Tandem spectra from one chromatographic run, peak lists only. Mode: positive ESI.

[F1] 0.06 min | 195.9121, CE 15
173.1758 (100), 88.9207 (54), 120.9566 (44), 134.0603 (42), 150.1263 (38), 184.1054 (37), 84.8903 (35), 100.1344 (35), 138.9676 (35), 59.9536 (33), 92.0938 (27), 176.9959 (27), 58.0037 (25), 56.0530 (24), 76.0139 (22), 69.9169 (22), 149.1805 (21), 154.9001 (20)

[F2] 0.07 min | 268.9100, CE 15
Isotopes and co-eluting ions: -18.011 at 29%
210.8819 (100), 212.8734 (51), 192.8798 (48), 210.8759 (42), 130.1330 (41), 134.8973 (40), 158.8926 (40), 256.0320 (34), 198.9323 (30), 86.9756 (30), 154.0783 (27), 202.0791 (27), 128.8720 (26), 218.9379 (24), 139.9631 (24), 120.9563 (23), 185.8772 (23), 83.9666 (22)

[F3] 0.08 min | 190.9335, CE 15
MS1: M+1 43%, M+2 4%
132.9048 (100), 165.0729 (52), 132.9100 (41), 131.0671 (41), 107.0500 (39), 100.9307 (37), 102.9808 (29), 150.9125 (27), 117.0719 (26), 153.1742 (26), 189.0645 (25), 135.0401 (23), 56.9638 (22), 133.8997 (18)

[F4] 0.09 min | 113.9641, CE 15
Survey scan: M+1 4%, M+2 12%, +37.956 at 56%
113.9671 (100), 74.0978 (60)

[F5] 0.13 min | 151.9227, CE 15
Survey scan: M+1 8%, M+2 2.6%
113.9671 (100)

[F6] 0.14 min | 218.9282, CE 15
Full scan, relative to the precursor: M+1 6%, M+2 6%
149.9074 (100), 128.9125 (89), 133.9124 (89), 122.0621 (66), 117.0582 (50), 180.9726 (49), 217.0839 (49), 136.9325 (47), 86.0371 (45), 156.8304 (43), 120.9587 (38), 116.9338 (32), 125.9761 (32), 150.9108 (32), 132.9038 (30), 217.2595 (30)

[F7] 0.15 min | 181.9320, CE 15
112.9545 (100), 150.9168 (58), 77.0383 (52), 97.9682 (52), 77.8913 (44), 103.9517 (37), 100.9296 (22), 176.8991 (21)

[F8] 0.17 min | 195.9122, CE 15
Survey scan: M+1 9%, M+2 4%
58.0397 (100), 130.9386 (52), 120.9501 (48), 150.9151 (43), 155.0688 (36), 184.2063 (36), 120.9768 (33), 144.0599 (33), 160.1377 (33), 144.0121 (31), 147.8992 (30), 159.9575 (28), 171.9418 (28), 71.9288 (27), 112.9230 (27), 177.0553 (27), 85.9621 (22), 138.9633 (22)

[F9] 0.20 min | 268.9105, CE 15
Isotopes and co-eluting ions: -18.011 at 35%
133.9144 (100), 210.8812 (69), 229.0479 (64), 200.8944 (63), 206.8714 (56), 157.8631 (52), 192.8702 (47), 212.8829 (41), 152.9086 (34), 172.8623 (32), 189.1106 (30), 210.8759 (29), 210.9261 (29), 220.8810 (29), 148.9002 (27), 155.8680 (27), 157.8998 (27), 168.9266 (26)

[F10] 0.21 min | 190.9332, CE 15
132.9031 (100), 171.9788 (47), 152.9807 (45), 150.9138 (42), 129.0710 (39), 106.0732 (29), 133.9048 (28), 150.9206 (23), 80.9466 (21), 148.9094 (21), 168.9254 (19), 105.9801 (16)

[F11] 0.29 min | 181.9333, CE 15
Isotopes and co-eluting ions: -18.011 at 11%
98.9607 (100), 99.9717 (100), 127.9113 (94), 74.9316 (45), 130.9672 (40), 171.0624 (40), 96.9361 (36), 56.9396 (33)

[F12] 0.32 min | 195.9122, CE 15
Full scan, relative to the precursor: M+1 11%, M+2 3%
120.9557 (100), 124.8923 (83), 157.8284 (68), 191.1061 (61), 138.9638 (55), 158.9574 (54), 118.9197 (47), 114.9620 (44), 156.9641 (36), 112.9567 (35), 188.9599 (29), 135.0473 (28), 85.9715 (26), 138.9534 (22), 157.0834 (22), 118.9240 (13)

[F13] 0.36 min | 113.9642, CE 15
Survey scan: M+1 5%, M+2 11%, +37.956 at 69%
103.7596 (100)

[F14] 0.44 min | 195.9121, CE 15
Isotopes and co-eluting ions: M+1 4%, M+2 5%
120.9540 (100), 150.9190 (32), 132.9066 (28), 130.1330 (27), 136.9294 (21), 93.1281 (20), 164.0638 (16), 137.0694 (15), 154.9804 (15), 92.9136 (12), 112.0757 (12), 156.9612 (11), 61.9499 (11), 159.2056 (11), 55.8930 (10), 110.0703 (10), 139.1735 (10), 142.9523 (9)

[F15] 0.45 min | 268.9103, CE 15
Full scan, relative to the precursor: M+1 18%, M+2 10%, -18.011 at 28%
155.8603 (100), 210.8762 (73), 128.8957 (57), 156.8911 (57), 189.9304 (57), 187.8788 (54), 113.9612 (45), 253.8352 (44), 139.8625 (36), 208.0382 (32), 210.8833 (32), 239.8070 (30), 166.9315 (26), 229.8605 (26), 194.9084 (25), 169.8876 (24), 202.8539 (21), 178.9104 (17)

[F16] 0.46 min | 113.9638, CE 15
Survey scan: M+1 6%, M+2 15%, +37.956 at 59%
77.1519 (100)

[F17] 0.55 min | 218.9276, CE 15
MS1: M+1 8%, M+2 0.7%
217.0842 (100), 118.9205 (83), 185.9109 (64), 184.8854 (61), 204.0945 (47), 141.0121 (44), 204.0826 (44), 113.9622 (42), 132.9050 (34), 131.9166 (33), 128.0619 (28), 189.0670 (28), 134.9182 (25), 143.0764 (25), 150.0386 (25), 178.9051 (23), 191.8883 (23), 215.8341 (23)

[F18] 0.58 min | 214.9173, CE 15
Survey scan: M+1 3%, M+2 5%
122.9486 (100), 153.9686 (96), 140.9187 (90), 143.9517 (84), 167.2169 (69), 195.8614 (69), 165.9165 (61), 144.9091 (59), 118.9289 (59), 96.9263 (58), 118.1010 (55), 56.9644 (51), 132.9705 (49), 112.8963 (47), 150.9156 (47), 176.9668 (47), 75.9272 (45), 118.9666 (39)

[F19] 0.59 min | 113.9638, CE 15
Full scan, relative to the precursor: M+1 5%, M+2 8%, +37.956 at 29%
94.0770 (100), 73.0479 (44)

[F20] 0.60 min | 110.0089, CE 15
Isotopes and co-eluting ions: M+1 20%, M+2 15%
68.1580 (100), 96.9353 (37)

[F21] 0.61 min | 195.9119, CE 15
134.8981 (100), 136.9306 (94), 150.9124 (91), 108.0995 (86), 72.9370 (83), 138.0819 (83), 116.9323 (74), 111.9715 (65), 103.9442 (54), 181.9888 (49), 115.0527 (46)

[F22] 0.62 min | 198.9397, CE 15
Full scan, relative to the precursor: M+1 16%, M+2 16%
151.9597 (100), 96.9632 (75), 100.9522 (48), 142.9304 (46), 151.9243 (45), 102.9498 (41), 117.9323 (41), 153.9524 (30), 160.9198 (29), 140.9122 (25)

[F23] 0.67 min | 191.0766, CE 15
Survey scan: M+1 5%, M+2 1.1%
130.0842 (100), 130.7195 (76), 93.2083 (62), 66.9164 (41)

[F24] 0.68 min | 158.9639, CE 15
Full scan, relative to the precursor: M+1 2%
84.0812 (100), 99.9333 (52)

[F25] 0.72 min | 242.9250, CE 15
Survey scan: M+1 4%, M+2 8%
90.9872 (100), 186.9120 (65), 121.8448 (63), 151.8727 (58), 81.9920 (50), 229.8123 (50), 69.9967 (47), 93.0130 (46), 240.8254 (45), 125.0823 (42), 64.9443 (41), 53.9888 (39), 73.0675 (39), 176.1662 (39), 191.2418 (38), 176.8587 (38), 182.2330 (37), 53.0798 (35)

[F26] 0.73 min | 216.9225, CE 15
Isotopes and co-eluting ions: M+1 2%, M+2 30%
161.0197 (100), 159.0514 (79), 177.0590 (48), 203.0375 (43), 136.9072 (31)

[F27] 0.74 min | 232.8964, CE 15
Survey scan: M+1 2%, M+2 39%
138.8483 (100), 204.1274 (90), 113.9385 (69), 171.0884 (66), 126.9502 (55)

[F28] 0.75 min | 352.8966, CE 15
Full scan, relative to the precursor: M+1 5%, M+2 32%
173.0332 (100), 112.9590 (94), 114.9467 (80), 82.9458 (59), 112.0224 (56), 117.9893 (56), 231.0451 (56), 172.0022 (54), 234.0804 (54), 234.0578 (52), 334.1348 (52), 150.0117 (48), 191.0465 (48), 176.0301 (46), 185.9636 (46), 270.1304 (46), 348.0753 (46), 206.9428 (44)

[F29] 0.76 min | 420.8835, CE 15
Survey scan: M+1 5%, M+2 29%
191.0399 (100), 248.0064 (97), 202.0223 (86), 310.1563 (62), 206.0142 (45), 365.0999 (38), 120.0039 (36), 164.9485 (36), 290.9136 (35), 143.8480 (32), 185.9600 (27), 134.0185 (27), 322.0613 (27), 194.9116 (25), 191.0350 (25), 244.8763 (24), 167.9993 (22), 144.9872 (22)

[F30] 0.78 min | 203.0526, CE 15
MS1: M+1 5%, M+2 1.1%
101.0173 (100), 203.0510 (59), 107.0661 (23), 166.0945 (21), 145.0764 (20), 65.0620 (17), 70.0463 (17), 122.1231 (17), 157.1838 (17), 65.9120 (16), 164.0833 (15), 89.0010 (15), 53.0024 (15), 158.0919 (15), 138.0126 (13), 176.0871 (13), 80.8939 (12), 97.0299 (12)

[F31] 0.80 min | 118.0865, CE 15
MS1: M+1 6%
118.0853 (100), 62.2110 (33)

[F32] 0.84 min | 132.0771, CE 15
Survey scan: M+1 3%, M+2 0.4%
119.0349 (100)

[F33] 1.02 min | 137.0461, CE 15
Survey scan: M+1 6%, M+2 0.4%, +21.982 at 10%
137.0458 (100), 119.0351 (58), 96.9633 (36), 110.0360 (35), 92.0242 (32), 98.9850 (31), 81.0027 (23), 91.0535 (22), 110.1234 (21)

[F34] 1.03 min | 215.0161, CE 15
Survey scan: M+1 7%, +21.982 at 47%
175.9814 (100), 118.9201 (87), 166.9881 (68), 119.0171 (62), 141.0704 (62), 108.9867 (54), 198.1238 (45), 132.9025 (41), 98.9772 (37), 55.9340 (32), 146.9300 (28), 111.8951 (27), 138.9973 (27), 140.0238 (25), 96.9619 (21), 110.9733 (21), 139.0218 (21), 72.9369 (20)

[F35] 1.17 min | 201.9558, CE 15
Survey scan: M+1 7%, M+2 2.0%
137.8714 (100), 85.0296 (97), 100.9943 (83), 127.8889 (72), 145.9643 (62), 117.9213 (52), 128.0570 (52)

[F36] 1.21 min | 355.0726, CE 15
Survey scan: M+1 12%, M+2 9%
235.0213 (100), 85.0388 (100), 131.0468 (91), 231.0461 (62), 251.0639 (59), 99.9625 (57), 131.9897 (57), 162.0224 (57), 177.0333 (57), 296.7960 (57), 178.9641 (56), 191.9178 (54), 232.9701 (50), 133.9628 (48), 278.0709 (46), 130.0506 (46), 206.9905 (44), 197.8945 (43)

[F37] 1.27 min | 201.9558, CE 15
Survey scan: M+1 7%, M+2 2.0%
112.9644 (100), 74.9515 (59), 128.9054 (48), 135.0911 (41), 127.8864 (39), 132.9302 (35), 128.8945 (34), 85.0257 (32), 167.9171 (32), 174.9679 (25)

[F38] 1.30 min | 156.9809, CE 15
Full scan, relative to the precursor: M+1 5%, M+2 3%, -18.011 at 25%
110.9742 (100), 96.9675 (79), 97.0286 (71), 76.9335 (62), 93.9460 (62)

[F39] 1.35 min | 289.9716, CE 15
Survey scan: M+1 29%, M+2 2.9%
141.0274 (100), 136.0634 (88), 74.9367 (79), 144.9594 (75), 249.8786 (75), 212.8678 (71), 113.9407 (62), 82.9570 (58), 112.0493 (58), 254.9920 (57), 125.9535 (53), 194.1281 (51), 110.9779 (51), 149.9588 (49), 213.8502 (49), 108.0473 (48), 185.8957 (47), 213.8666 (45)

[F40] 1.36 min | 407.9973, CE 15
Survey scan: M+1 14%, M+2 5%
127.9558 (100), 81.9506 (94), 189.9571 (91), 143.9496 (88), 364.7138 (63), 172.9545 (60), 231.0450 (59), 351.7616 (58), 145.9703 (49), 271.9727 (40), 110.9978 (39), 189.8612 (39), 291.0696 (39), 129.9012 (39), 99.9604 (38), 161.9100 (38), 265.8047 (35), 127.8864 (32)

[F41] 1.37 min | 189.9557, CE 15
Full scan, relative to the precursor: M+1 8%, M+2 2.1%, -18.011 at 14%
134.8938 (100), 162.0545 (63), 140.9654 (57), 182.9181 (57), 110.9755 (51), 132.9026 (40), 109.9457 (37), 132.9699 (31), 132.9073 (26)

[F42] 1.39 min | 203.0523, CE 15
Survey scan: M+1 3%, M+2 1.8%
113.1047 (100), 98.9760 (57), 134.0049 (52), 172.8181 (51), 197.1636 (48), 167.0036 (43), 183.1134 (43), 144.9569 (39), 84.9554 (38), 166.8830 (35), 113.0123 (32), 179.9724 (32), 111.0645 (30), 108.9988 (29), 144.8688 (29), 65.9645 (28), 62.9933 (24), 124.9652 (23)

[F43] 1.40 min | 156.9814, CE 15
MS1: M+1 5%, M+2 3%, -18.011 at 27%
89.8020 (100), 131.0498 (97), 71.1588 (43)

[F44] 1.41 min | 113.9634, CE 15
91.8008 (100), 87.2297 (45)

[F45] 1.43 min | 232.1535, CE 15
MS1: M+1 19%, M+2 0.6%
150.9142 (100), 134.8908 (47), 147.9126 (31), 201.0927 (31), 131.9166 (30), 152.9063 (28), 151.9157 (26), 132.9061 (24), 172.8557 (24), 196.9059 (20), 174.9231 (20), 167.9186 (16), 170.9133 (16), 175.9219 (15), 198.9316 (15), 151.9209 (14), 83.9295 (13), 169.9240 (13)

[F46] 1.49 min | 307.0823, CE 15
209.8736 (100), 227.8838 (42), 250.8950 (12), 210.8784 (12), 250.9025 (11), 207.8786 (8), 84.0446 (6), 76.0215 (6), 231.0445 (6), 251.8986 (6), 245.8941 (5), 261.8260 (5), 131.9904 (5), 169.2002 (4), 220.8722 (4), 192.8698 (4), 151.9227 (4), 179.0478 (4)

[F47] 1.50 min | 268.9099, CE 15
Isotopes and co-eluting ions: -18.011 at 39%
136.0614 (100), 192.8703 (25), 151.9215 (22), 212.8709 (22), 132.9048 (22), 119.0338 (20), 149.9071 (19), 210.8773 (17), 149.9024 (16), 110.0349 (16), 155.8597 (16), 178.1989 (15), 136.0677 (14), 137.0469 (14), 192.8639 (14), 167.9156 (13), 115.0522 (12), 189.2249 (12)

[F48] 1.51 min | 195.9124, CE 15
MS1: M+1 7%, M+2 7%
120.9501 (100), 118.9196 (93), 138.9624 (93), 136.9311 (85), 182.1194 (58), 139.9403 (35), 56.9644 (32), 106.9545 (32), 156.0431 (30), 130.8970 (30), 124.8999 (27), 129.0234 (25), 132.9021 (25)

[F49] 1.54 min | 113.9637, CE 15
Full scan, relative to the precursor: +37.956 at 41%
81.0769 (100)

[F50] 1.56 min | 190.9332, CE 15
150.9125 (100), 132.9066 (77), 100.0039 (66), 162.0571 (55), 111.8677 (51), 79.0563 (45), 129.1351 (42), 107.0459 (40), 176.8965 (40), 135.9249 (36)

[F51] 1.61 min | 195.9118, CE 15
128.9018 (100), 118.9201 (91), 175.9180 (91), 135.9003 (70), 115.8906 (67), 168.9274 (49), 140.9577 (46), 156.9592 (46), 123.9673 (44), 138.9487 (44), 120.9506 (35), 136.9346 (35), 156.9742 (33)

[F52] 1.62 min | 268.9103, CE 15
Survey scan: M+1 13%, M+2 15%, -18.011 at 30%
136.0617 (100), 119.0360 (15), 137.0656 (10)

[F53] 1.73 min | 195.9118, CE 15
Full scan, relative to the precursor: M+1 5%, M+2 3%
138.9633 (100), 140.9610 (76), 136.0505 (59), 118.9190 (42), 129.0513 (37), 157.0106 (36), 73.9483 (31), 140.9651 (26), 113.9615 (25), 120.9527 (24)

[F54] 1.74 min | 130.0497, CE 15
50.8461 (100)

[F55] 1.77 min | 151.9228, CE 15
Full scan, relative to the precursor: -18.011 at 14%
113.9646 (100), 85.1145 (91), 136.0166 (73), 78.0324 (45), 115.1099 (45)

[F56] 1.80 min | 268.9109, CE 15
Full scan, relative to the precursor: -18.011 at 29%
136.0619 (100), 94.0408 (54), 224.1212 (37), 263.7248 (35), 166.9321 (34), 142.8985 (33), 179.9113 (32), 127.9520 (30), 116.8715 (29), 244.0699 (28), 136.0679 (26), 250.8869 (25), 107.9859 (25), 124.0598 (24), 130.8770 (24), 192.9151 (24), 209.0007 (24), 216.8199 (24)

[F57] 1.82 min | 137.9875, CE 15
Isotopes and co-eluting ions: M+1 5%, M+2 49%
123.0565 (100), 65.1304 (75), 98.9628 (68), 72.3926 (61)

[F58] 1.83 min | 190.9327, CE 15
135.0449 (100), 107.0513 (81), 132.9028 (49), 109.0766 (40), 117.0557 (35), 136.0487 (29), 150.9146 (27), 168.9255 (25), 172.8209 (24), 160.0215 (20)

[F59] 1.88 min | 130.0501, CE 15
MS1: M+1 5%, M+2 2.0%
112.2152 (100), 76.5206 (92), 87.6813 (92), 72.9380 (76), 103.0534 (76)

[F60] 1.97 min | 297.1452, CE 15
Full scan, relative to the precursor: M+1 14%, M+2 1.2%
239.0428 (100), 130.0642 (92), 177.9014 (88), 130.9816 (84), 171.0934 (78), 168.0262 (76), 238.0500 (76), 187.9753 (68), 279.0027 (68), 84.0822 (64), 169.8785 (62), 206.9679 (62), 175.0048 (60), 212.0386 (60), 134.8903 (60), 151.9050 (56), 255.8622 (54), 169.9149 (54)

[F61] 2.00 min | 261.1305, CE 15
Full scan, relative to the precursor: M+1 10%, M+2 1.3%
261.1302 (100), 127.9929 (28), 72.9366 (7), 133.9124 (6), 109.9822 (4), 95.0902 (4), 94.9573 (3), 158.0016 (3), 179.8720 (3), 89.9390 (2), 110.9881 (2), 206.8955 (2), 99.9607 (2), 138.0235 (2), 159.0118 (2), 207.8019 (2), 164.1410 (2), 111.9616 (2)

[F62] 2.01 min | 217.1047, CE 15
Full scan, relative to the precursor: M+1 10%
217.1042 (100), 202.0739 (17), 190.0495 (15), 172.1105 (13), 177.9479 (13), 67.0564 (11), 139.9528 (11), 96.9626 (10), 124.0761 (9), 130.0631 (9), 113.9874 (8), 137.9869 (8), 177.9253 (8), 113.0601 (7), 132.9057 (7), 140.0407 (6), 199.1769 (6), 122.0826 (6)

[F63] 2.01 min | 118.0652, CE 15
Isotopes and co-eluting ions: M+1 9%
103.0539 (100)

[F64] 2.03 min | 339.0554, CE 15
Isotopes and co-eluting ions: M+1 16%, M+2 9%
216.2026 (100), 209.9184 (86), 279.8677 (65), 322.0383 (62), 121.9897 (60), 324.0233 (60), 177.0122 (58), 326.8039 (52), 86.0952 (51), 162.0826 (48), 177.1384 (48), 185.9278 (46), 149.0667 (45), 153.0653 (45), 181.0608 (45), 322.1659 (45), 307.9709 (43), 214.8165 (42)

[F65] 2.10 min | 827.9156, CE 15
241.0820 (100), 824.0346 (96), 554.0401 (81), 769.3787 (75), 669.0040 (64), 147.0737 (62), 796.8251 (60), 373.7707 (57), 84.0788 (56), 825.0163 (54), 331.1532 (52), 129.1024 (46), 220.1095 (46), 506.1716 (46), 628.2971 (41), 85.0829 (40), 344.1308 (40), 448.5410 (40)

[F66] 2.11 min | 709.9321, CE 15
685.3378 (100), 557.6183 (91), 654.8691 (91), 373.1972 (89), 540.1987 (89), 682.8547 (89), 156.0760 (70), 337.6790 (70), 604.0563 (64), 314.1678 (62), 226.1185 (61), 288.8395 (61), 625.3151 (61), 84.0828 (56), 183.0746 (56), 480.0698 (56), 531.4758 (56), 602.2820 (56)

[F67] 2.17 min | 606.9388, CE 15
504.3233 (100), 297.1517 (57), 513.2784 (49), 536.9209 (48), 492.9299 (46), 453.7386 (43), 326.1730 (40), 216.0375 (39), 567.2139 (38), 600.0673 (38), 320.1265 (36), 341.9910 (36), 602.3038 (35), 111.0546 (34), 159.0884 (33), 225.1006 (32), 136.0731 (31), 512.5806 (31)

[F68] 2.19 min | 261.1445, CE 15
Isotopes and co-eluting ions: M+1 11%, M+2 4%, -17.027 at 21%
151.9218 (100), 149.9289 (87), 86.0972 (82), 71.0078 (72), 258.0457 (71), 152.1069 (54), 232.2423 (54), 139.0076 (51), 203.1434 (51), 167.9498 (50), 224.8899 (49), 239.9925 (47), 223.8729 (46), 243.0874 (44), 142.0499 (40), 168.0845 (40), 96.9604 (37), 124.9744 (37)

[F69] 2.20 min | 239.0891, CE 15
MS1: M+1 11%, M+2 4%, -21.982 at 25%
168.0816 (100), 185.9277 (62), 81.9505 (59), 139.9780 (56), 198.0171 (52), 114.9490 (44), 141.8948 (44), 140.9853 (43), 58.0633 (41), 133.9145 (38), 168.0278 (36), 194.0917 (36), 103.9558 (34), 70.0659 (32), 168.8125 (29), 178.0865 (29), 201.9517 (29), 95.0168 (29)

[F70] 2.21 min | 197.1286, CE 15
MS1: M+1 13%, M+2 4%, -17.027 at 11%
113.9645 (100), 120.9539 (95), 166.0643 (45), 155.0275 (43), 124.8962 (40), 112.9571 (38), 140.8833 (35), 138.9512 (30), 168.0329 (28), 155.0796 (27), 132.9966 (25), 157.9639 (25), 195.0747 (23)

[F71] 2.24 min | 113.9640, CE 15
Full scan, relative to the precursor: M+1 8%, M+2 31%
62.4241 (100), 88.6950 (95)

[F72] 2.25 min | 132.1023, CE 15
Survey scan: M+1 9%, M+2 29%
69.4819 (100)

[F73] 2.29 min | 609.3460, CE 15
578.6157 (100), 574.2843 (91), 587.2985 (73), 70.0655 (65), 197.1297 (62), 339.2060 (62), 544.2531 (61), 400.9937 (58), 86.0965 (57), 142.0355 (53), 545.7232 (53), 116.9882 (49), 314.1329 (48), 563.9151 (48), 204.0261 (47), 447.2688 (47), 491.5783 (46), 485.7727 (45)

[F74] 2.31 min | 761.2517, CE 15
687.3259 (100), 669.0096 (82), 644.2382 (73), 541.0212 (63), 484.1612 (62), 86.0967 (61), 325.2221 (59), 711.6835 (58), 487.8990 (56), 557.1870 (56), 228.1393 (55), 328.1219 (55), 626.0328 (54), 501.9175 (53), 84.0825 (52), 101.0711 (52), 713.3655 (52), 686.3557 (51)

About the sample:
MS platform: Waters SYNAPT G2-S
